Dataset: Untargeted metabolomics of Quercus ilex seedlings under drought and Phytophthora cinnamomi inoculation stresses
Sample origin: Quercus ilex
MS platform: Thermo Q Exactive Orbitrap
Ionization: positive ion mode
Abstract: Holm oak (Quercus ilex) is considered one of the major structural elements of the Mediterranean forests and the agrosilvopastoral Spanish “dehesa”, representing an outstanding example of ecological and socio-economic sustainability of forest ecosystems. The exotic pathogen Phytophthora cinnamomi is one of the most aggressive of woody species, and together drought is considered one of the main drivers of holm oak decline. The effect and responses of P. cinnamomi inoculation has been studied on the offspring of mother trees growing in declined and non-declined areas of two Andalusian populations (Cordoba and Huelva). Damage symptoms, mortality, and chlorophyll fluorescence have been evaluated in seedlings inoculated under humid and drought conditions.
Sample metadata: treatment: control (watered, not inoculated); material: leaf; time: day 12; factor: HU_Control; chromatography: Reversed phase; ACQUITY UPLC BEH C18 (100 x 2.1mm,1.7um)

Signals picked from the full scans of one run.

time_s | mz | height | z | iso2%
78 | 131.0701 | 1.6e6 | - | -
78 | 129.0544 | 9.0e6 | - | -
79 | 289.0890 | 1.6e6 | 1 | -
81 | 802.1089 | 1.3e6 | 1 | -
81 | 115.0388 | 1.5e6 | - | -
82 | 129.0544 | 8.7e6 | - | -
82 | 227.0911 | 2.8e6 | 1 | -
83 | 116.9857 | 2.5e6 | - | -
83 | 867.2119 | 2.7e6 | 1 | 16
84 | 173.0779 | 2.3e6 | 1 | -
85 | 129.0544 | 8.6e6 | - | -
87 | 116.9857 | 2.5e6 | - | -
87 | 123.0438 | 1.8e6 | - | -
88 | 116.9857 | 2.5e6 | - | -
91 | 166.0496 | 2.6e6 | 1 | -
91 | 286.0918 | 2.0e6 | 1 | -
92 | 129.0544 | 7.5e6 | - | -
93 | 129.0544 | 8.0e6 | - | -
94 | 149.0023 | 1.8e6 | - | -
94 | 120.9806 | 1.3e6 | - | -
95 | 345.0812 | 5.2e6 | - | -
96 | 129.0544 | 7.8e6 | - | -
96 | 153.0179 | 1.4e6 | - | -
97 | 383.1443 | 5.5e6 | 1 | 3
102 | 156.0652 | 2.8e6 | - | -
102 | 113.9635 | 2.0e6 | - | -
103 | 129.0544 | 7.3e6 | - | -
104 | 167.9713 | 2.0e6 | - | -
104 | 120.9806 | 1.3e6 | - | -
105 | 129.0544 | 7.2e6 | - | -
108 | 139.0387 | 6.1e6 | - | -
108 | 399.1256 | 2.9e6 | 1 | -
108 | 394.1702 | 1.8e6 | - | -
108 | 167.0700 | 1.3e6 | 1 | -
108 | 179.0700 | 1.8e6 | 1 | -
109 | 139.0387 | 6.4e6 | - | -
109 | 129.0544 | 6.7e6 | - | -
110 | 137.0595 | 2.1e6 | 1 | -
111 | 139.0387 | 7.5e6 | - | -
111 | 169.0493 | 1.7e6 | 1 | -
112 | 305.0652 | 6.9e6 | 1 | 7
112 | 129.0544 | 6.6e6 | - | -
112 | 597.1497 | 1.3e6 | - | -
113 | 120.0806 | 8.4e6 | 1 | -
114 | 129.0544 | 6.8e6 | - | -
114 | 116.9857 | 2.7e6 | - | -
116 | 314.1441 | 2.2e6 | 1 | -
117 | 129.0544 | 6.2e6 | - | -
118 | 319.0995 | 3.6e6 | - | -
118 | 116.9857 | 2.7e6 | - | -
119 | 159.0129 | 3.5e6 | - | -
120 | 129.0544 | 7.0e6 | - | -
121 | 116.9857 | 2.8e6 | - | -
123 | 139.0752 | 2.9e6 | 1 | -
124 | 161.9693 | 1.4e6 | - | -
124 | 116.9857 | 2.7e6 | - | -
124 | 143.9588 | 1.4e6 | - | -
125 | 181.9869 | 4.0e6 | - | -
127 | 111.0231 | 1.6e6 | - | -
128 | 129.0544 | 6.3e6 | - | -
128 | 102.9701 | 2.5e6 | - | -
128 | 229.9270 | 1.9e6 | - | -
128 | 145.0857 | 3.9e6 | 1 | -
128 | 184.9852 | 1.5e6 | - | -
128 | 161.9810 | 1.4e6 | - | -
128 | 127.0751 | 1.4e6 | - | -
129 | 167.0674 | 2.4e6 | - | -
130 | 177.9556 | 1.8e6 | - | -
130 | 116.9857 | 2.9e6 | - | -
131 | 149.9608 | 7.1e6 | - | -
131 | 197.0806 | 6.5e6 | 1 | -
131 | 209.0806 | 4.3e6 | 1 | -
131 | 429.1360 | 3.4e6 | 1 | 4
131 | 227.0910 | 2.8e6 | 1 | -
131 | 424.1806 | 2.5e6 | 1 | -
132 | 129.0544 | 6.4e6 | - | -
134 | 116.9857 | 2.9e6 | - | -
138 | 116.9857 | 2.9e6 | - | -
139 | 172.9767 | 6.7e6 | - | -
140 | 385.1123 | 1.4e6 | 1 | -
142 | 129.0544 | 6.0e6 | - | -
144 | 327.0706 | 1.4e6 | 1 | -
146 | 200.0915 | 8.1e6 | - | -
149 | 180.0628 | 4.2e6 | - | -
149 | 333.1151 | 2.2e6 | 1 | -
150 | 137.0595 | 1.3e6 | - | -
150 | 112.0755 | 1.3e6 | - | -
151 | 203.1388 | 1.6e6 | 1 | -
152 | 185.0417 | 4.7e6 | 1 | -
152 | 123.0438 | 1.3e6 | - | -
153 | 113.0595 | 2.6e6 | - | -
153 | 153.0519 | 1.3e6 | - | -
154 | 134.9962 | 2.2e6 | - | -
154 | 177.9920 | 1.9e6 | - | -
154 | 171.0650 | 2.1e6 | 1 | -
155 | 355.0994 | 2.0e6 | 1 | -
156 | 134.9963 | 2.3e6 | - | -
156 | 342.1155 | 1.4e6 | - | -
158 | 347.1308 | 1.4e6 | 1 | -
159 | 303.0860 | 5.7e6 | 1 | -
159 | 104.9632 | 3.2e6 | - | -
159 | 134.9963 | 2.4e6 | - | -
161 | 220.1177 | 7.8e6 | 1 | -
161 | 157.0832 | 1.7e6 | - | -
161 | 141.0544 | 1.4e6 | - | -
161 | 281.1064 | 3.9e6 | 1 | -
162 | 817.1085 | 2.5e6 | 1 | 13
162 | 802.1089 | 1.5e6 | 1 | 10
166 | 453.1384 | 1.5e6 | 1 | -
167 | 437.1072 | 2.6e6 | 1 | -
168 | 134.9963 | 2.6e6 | - | -
169 | 447.0915 | 1.5e6 | 1 | -
170 | 482.1287 | 5.4e6 | 1 | 5
170 | 313.0550 | 4.9e6 | 1 | -
170 | 487.0840 | 3.1e6 | 1 | 5
170 | 465.1022 | 2.0e6 | 1 | -
170 | 775.1472 | 1.3e6 | 1 | 12
170 | 421.0759 | 2.9e6 | 1 | -
170 | 753.1653 | 2.6e6 | 1 | 11
170 | 770.1918 | 1.8e6 | 1 | 11
170 | 217.1042 | 1.6e6 | 1 | -
171 | 169.0493 | 6.4e6 | 1 | -
171 | 635.0871 | 2.2e6 | 1 | 8
171 | 171.0650 | 1.9e6 | 1 | -
173 | 127.0752 | 1.8e6 | 1 | -
173 | 145.0857 | 4.4e6 | - | -
173 | 167.0675 | 2.7e6 | 1 | -
174 | 196.0026 | 4.2e6 | - | -
174 | 134.9963 | 2.7e6 | - | -
175 | 213.0755 | 1.4e6 | 1 | -
175 | 134.9962 | 2.8e6 | - | -
177 | 190.0860 | 1.6e6 | 1 | -
177 | 883.2067 | 2.0e6 | 1 | 17
178 | 303.1047 | 2.4e6 | 1 | -
179 | 368.0970 | 1.3e6 | 1 | -
179 | 595.1437 | 3.7e6 | 1 | 8
180 | 157.0833 | 4.3e6 | 1 | -
181 | 332.1335 | 2.2e6 | 1 | -
182 | 440.1334 | 1.8e6 | 1 | -
182 | 421.1123 | 1.8e6 | 1 | -
182 | 384.1143 | 1.3e6 | - | -
183 | 134.9962 | 3.0e6 | - | -
183 | 102.1275 | 2.7e6 | 1 | -
183 | 427.1018 | 2.6e6 | - | -
183 | 591.1489 | 2.1e6 | 1 | 9
183 | 601.1308 | 4.3e6 | 1 | -
184 | 151.0387 | 1.7e6 | - | -
186 | 229.1068 | 2.3e6 | 1 | -
186 | 867.2118 | 3.7e6 | 1 | 16
187 | 465.1021 | 4.1e6 | 1 | 5
187 | 347.1308 | 1.6e6 | - | -
187 | 134.9962 | 3.0e6 | - | -
188 | 115.0752 | 1.3e6 | - | -
189 | 272.1965 | 3.5e6 | 1 | -
189 | 407.0943 | 3.6e6 | 1 | -
189 | 430.1701 | 3.4e6 | 1 | -
189 | 402.1388 | 2.8e6 | 1 | -
189 | 385.1123 | 2.4e6 | 1 | -
189 | 231.1700 | 2.4e6 | 1 | -
189 | 141.0544 | 1.6e6 | - | -
189 | 337.0912 | 1.4e6 | 1 | -
191 | 883.2063 | 1.4e6 | 1 | 18
192 | 134.9962 | 3.0e6 | - | -
192 | 226.1910 | 1.3e6 | 1 | -
192 | 102.0911 | 5.7e6 | 1 | -
193 | 136.0214 | 1.5e6 | - | -
193 | 192.0652 | 2.1e6 | - | -
193 | 578.1398 | 1.7e6 | - | -
194 | 373.1827 | 5.1e6 | 1 | -
194 | 396.2586 | 3.6e6 | 1 | -
194 | 368.2273 | 2.9e6 | 1 | -
194 | 156.1016 | 2.0e6 | 1 | -
194 | 601.1306 | 6.5e6 | 1 | 8
194 | 577.1331 | 2.5e6 | - | -
194 | 539.1863 | 1.9e6 | 1 | -
195 | 234.2060 | 4.5e6 | 1 | -
195 | 107.0853 | 3.3e6 | 1 | -
195 | 109.1010 | 2.6e6 | 1 | -
195 | 171.1376 | 2.4e6 | 1 | -
196 | 211.1302 | 8.6e6 | 1 | -
196 | 206.1748 | 7.1e6 | 1 | -
196 | 188.1642 | 4.4e6 | 1 | -
196 | 102.9700 | 1.7e6 | - | -
197 | 134.9962 | 3.1e6 | - | -
197 | 247.0597 | 3.2e6 | 1 | -
198 | 157.0832 | 1.8e6 | - | -
198 | 185.0777 | 2.0e6 | 1 | -
198 | 227.1249 | 1.3e6 | 1 | -
198 | 169.1220 | 1.3e6 | 1 | -
199 | 361.1099 | 4.5e6 | 1 | -
199 | 753.1650 | 1.9e6 | 1 | 13
201 | 178.1335 | 1.9e6 | 1 | -
201 | 333.1151 | 4.5e6 | 1 | 9
201 | 144.0806 | 3.6e6 | - | -
201 | 328.1597 | 1.7e6 | 1 | -
201 | 127.1115 | 1.5e6 | 1 | -
201 | 224.0913 | 1.3e6 | 1 | -
202 | 251.0886 | 3.5e6 | 1 | -
202 | 134.9962 | 3.4e6 | - | -
203 | 311.1596 | 3.0e6 | 1 | -
